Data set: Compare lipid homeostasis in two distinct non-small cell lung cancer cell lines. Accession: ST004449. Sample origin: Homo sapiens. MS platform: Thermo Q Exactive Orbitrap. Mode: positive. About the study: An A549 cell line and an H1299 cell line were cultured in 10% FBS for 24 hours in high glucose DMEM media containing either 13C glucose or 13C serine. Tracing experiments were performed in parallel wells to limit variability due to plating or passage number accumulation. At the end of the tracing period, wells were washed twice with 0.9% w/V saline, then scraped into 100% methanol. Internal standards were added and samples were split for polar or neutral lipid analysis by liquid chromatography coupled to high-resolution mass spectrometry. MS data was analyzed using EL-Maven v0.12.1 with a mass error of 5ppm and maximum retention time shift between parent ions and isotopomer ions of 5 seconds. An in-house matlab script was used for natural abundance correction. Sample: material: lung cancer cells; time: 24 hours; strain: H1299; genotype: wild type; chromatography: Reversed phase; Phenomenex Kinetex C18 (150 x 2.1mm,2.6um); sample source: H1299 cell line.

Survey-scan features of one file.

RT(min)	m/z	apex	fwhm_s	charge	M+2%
12.78	709.5484	2.3e7	6	-	-
12.78	727.6080	2.2e7	6	1	82
12.78	712.5583	2.1e7	6	-	-
12.78	725.6012	2.1e7	6	-	-
12.78	780.5536	1.9e7	6	1	14
12.78	713.5617	1.7e7	6	-	-
12.78	710.5516	1.7e7	6	1	-
12.78	726.6046	1.7e7	6	-	-
12.78	724.5979	1.7e7	6	-	-
12.78	731.6212	1.2e7	6	1	53
12.78	814.5592	9.4e6	8	1	24
12.78	791.5904	3.7e6	7	1	106
12.78	784.5668	3.5e6	7	1	-
12.79	723.5945	2.2e7	6	-	-
12.79	830.5692	7.5e6	8	-	-
12.79	790.5870	3.1e6	6	-	-
12.79	833.5791	2.6e6	9	-	-
12.81	681.5774	4.7e6	7	1	-
12.81	831.5726	3.7e6	8	1	-
12.82	536.1652	5.0e6	6	1	24
12.82	617.5903	4.3e6	6	-	-
12.82	622.6070	4.1e6	6	1	-
12.82	768.5536	3.4e6	7	1	-
12.82	745.5571	2.9e6	11	1	-
12.83	608.5602	1.8e7	6	1	-
12.83	605.5502	1.5e7	7	1	30
12.83	610.5668	8.1e6	5	1	-
12.83	618.5936	6.1e6	5	-	-
12.83	620.6003	5.9e6	5	1	-
12.83	616.5869	4.8e6	5	-	-
12.83	619.5969	4.0e6	5	-	-
12.83	868.5900	3.5e6	6	1	48
12.83	615.5836	3.1e6	6	-	-
12.83	865.5798	3.0e6	5	1	43
12.83	614.5802	2.8e6	5	-	-
12.86	744.5535	5.9e6	12	-	-
12.87	525.5368	6.8e7	4	1	6
12.87	738.6467	5.3e7	4	1	10
12.87	543.5473	3.8e7	4	1	6
12.87	542.5410	2.7e6	4	-	-
12.88	806.5690	2.7e7	6	1	-
12.88	782.5691	1.6e7	5	-	-
12.88	729.5906	1.0e7	4	1	15
12.88	565.5291	5.4e6	4	1	7
12.88	524.5306	5.2e6	4	-	-
12.88	786.5828	4.5e6	5	1	-
12.88	834.5842	4.0e6	13	1	25
12.88	880.5848	3.1e6	4	1	21
12.88	818.5698	2.7e6	5	1	27
12.89	809.5789	2.1e7	5	1	29
12.89	625.5509	6.9e6	5	1	10
12.90	812.5408	3.9e6	12	1	-
12.92	790.5589	7.3e7	10	1	24
12.92	803.6022	4.4e6	10	1	69
12.92	799.5886	3.3e6	10	-	-
12.93	745.5968	8.5e7	8	-	-
12.93	737.5705	3.2e7	8	-	-
12.93	800.5923	5.2e6	10	1	101
12.94	743.5903	8.9e7	8	-	-
12.94	742.5870	7.8e7	8	-	-
12.94	741.5838	6.5e7	8	-	-
12.94	739.5773	3.8e7	8	-	-
12.94	755.6299	2.9e7	7	1	78
12.94	759.6433	1.5e7	7	1	46
12.94	798.5851	4.8e6	10	-	-
12.94	763.6569	2.8e6	6	1	29
12.95	735.5640	9.6e7	9	1	-
12.95	744.5935	7.5e7	8	-	-
12.95	747.6033	6.6e7	8	1	64
12.95	740.5805	6.0e7	8	-	-
12.95	746.6001	5.7e7	8	-	-
12.95	738.5739	3.8e7	8	-	-
12.95	751.6165	3.1e7	7	1	98
12.95	764.5217	5.9e6	7	1	18
12.95	762.6531	2.6e6	7	-	-
12.96	732.5543	1.9e8	9	1	18
12.96	797.5809	4.1e6	10	-	-
12.96	857.5883	2.9e6	9	-	-
13.00	705.5904	2.4e7	6	1	13
13.00	690.5066	1.2e7	6	1	14
13.01	754.5350	5.1e6	9	-	-
13.01	856.5846	5.1e6	8	-	-
13.01	773.5801	2.6e6	9	1	19
13.02	840.5747	6.2e6	8	1	29
13.02	770.5701	3.5e6	10	1	-
13.06	717.5903	7.6e6	5	1	14
13.07	651.5667	1.4e7	6	1	10
13.08	783.6524	8.1e6	6	1	77
13.09	771.6124	5.0e7	10	1	83
13.09	769.6058	4.6e7	10	-	-
13.09	770.6091	4.2e7	10	-	-
13.09	768.6025	3.9e7	11	-	-
13.09	779.6390	9.4e6	6	1	97
13.10	767.5991	3.3e7	10	-	-
13.10	766.5958	2.8e7	11	-	-
13.10	775.6256	2.6e7	8	1	52
13.10	809.5789	2.3e7	7	1	18
13.10	819.6123	1.2e7	6	1	76
13.10	818.6090	9.0e6	6	-	-
13.10	816.6024	8.5e6	6	-	-
